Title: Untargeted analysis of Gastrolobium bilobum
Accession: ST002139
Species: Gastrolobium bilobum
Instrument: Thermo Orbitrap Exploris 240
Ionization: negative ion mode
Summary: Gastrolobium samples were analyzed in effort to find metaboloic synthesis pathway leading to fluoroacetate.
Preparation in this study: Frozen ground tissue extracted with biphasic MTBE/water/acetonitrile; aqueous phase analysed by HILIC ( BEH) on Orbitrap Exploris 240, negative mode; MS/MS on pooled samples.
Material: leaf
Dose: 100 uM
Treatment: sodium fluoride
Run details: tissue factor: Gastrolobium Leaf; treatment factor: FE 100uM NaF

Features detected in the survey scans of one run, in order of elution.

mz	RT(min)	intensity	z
302.0883	0.55	1.0e5	-
316.9094	0.55	9.1e4	-
197.8898	0.55	1.3e5	-
119.9470	0.55	5.7e4	-
447.1346	0.55	6.4e4	-
431.1923	0.56	5.9e5	1
239.0925	0.56	2.4e5	1
141.8682	0.56	5.5e4	-
93.0079	0.56	3.8e5	-
134.8652	0.56	1.1e5	-
292.0898	0.56	5.5e4	-
199.8869	0.56	5.2e4	-
357.0980	0.57	1.8e5	1
175.9812	0.57	9.2e4	-
389.1355	0.59	1.1e5	1
396.1512	0.59	1.7e5	-
318.9799	0.59	8.4e4	-
273.0955	0.59	5.5e4	-
88.0040	0.59	5.2e4	-
68.9958	0.59	1.1e5	-
221.9636	0.59	5.4e4	-
247.9630	0.59	3.9e5	-
173.9626	0.59	3.8e5	-
171.0663	0.59	2.4e5	1
163.0401	0.59	2.3e5	-
191.0732	0.59	2.1e5	-
233.9295	0.59	1.8e5	-
161.0455	0.59	1.2e5	-
379.1610	0.59	8.7e4	1
362.8753	0.59	6.1e4	-
280.1038	0.59	5.9e4	-
57.9757	0.59	5.6e4	-
157.9676	0.60	2.5e5	-
201.9575	0.60	1.8e5	-
173.0455	0.60	1.1e5	-
99.9258	0.60	7.9e4	-
297.1530	0.60	7.9e4	-
248.9625	0.60	6.5e4	-
87.0087	0.60	6.5e4	-
164.0434	0.60	5.4e4	-
247.9994	0.60	2.9e5	1
185.9625	0.60	1.5e5	-
217.1082	0.60	1.5e5	-
129.0557	0.60	1.1e5	-
325.1843	0.60	1.1e5	-
188.9418	0.60	9.0e4	-
129.0193	0.60	8.9e4	-
200.0200	0.60	8.0e4	-
168.9894	0.60	5.2e4	-
171.0299	0.60	5.1e4	-
185.0819	0.60	3.1e5	1
190.9653	0.60	1.9e5	-
245.9837	0.60	8.7e4	-
452.2033	0.60	7.7e4	-
165.0226	0.60	6.8e4	-
93.0079	0.60	3.4e5	-
344.9790	0.60	7.8e4	-
201.0768	0.60	7.4e4	-
404.1198	0.60	7.2e4	-
50.0224	0.60	6.0e4	-
173.0819	0.60	5.2e4	-
423.1791	0.61	2.5e5	1
388.0887	0.61	2.0e5	1
188.9497	0.61	1.4e5	-
171.9469	0.61	1.0e5	-
132.8679	0.61	1.4e5	-
293.1762	0.61	6.1e4	-
229.9372	0.61	3.5e5	-
118.9926	0.61	1.8e5	-
501.1955	0.61	1.0e5	-
192.9287	0.61	7.9e4	-
227.0588	0.61	5.3e4	-
390.8703	0.61	1.5e5	-
346.1142	0.61	8.1e4	-
119.9470	0.62	8.9e4	-
340.1251	0.62	7.5e4	-
339.8384	0.62	6.9e4	-
129.9758	0.62	1.5e5	-
234.8323	0.62	7.3e4	-
300.1089	0.63	1.3e5	-
249.9423	0.63	6.2e4	-
294.0766	0.63	6.0e4	-
231.0809	0.64	2.0e5	1
174.0594	0.64	2.6e5	-
299.9192	0.64	9.8e4	-
189.9316	0.65	6.2e4	-
499.1800	0.65	1.1e5	-
215.0562	0.65	1.6e5	-
273.0228	0.66	1.4e5	-
159.0299	0.66	6.2e5	1
222.0255	0.66	2.3e5	-
163.8974	0.66	5.6e4	-
540.0995	0.67	2.7e5	1
258.9550	0.67	5.7e4	-
97.0294	0.67	9.4e4	-
132.0302	0.67	8.8e4	-
174.9262	0.67	5.3e4	-
129.9364	0.67	1.8e5	-
213.0171	0.67	1.5e5	-
177.0405	0.67	1.0e5	-
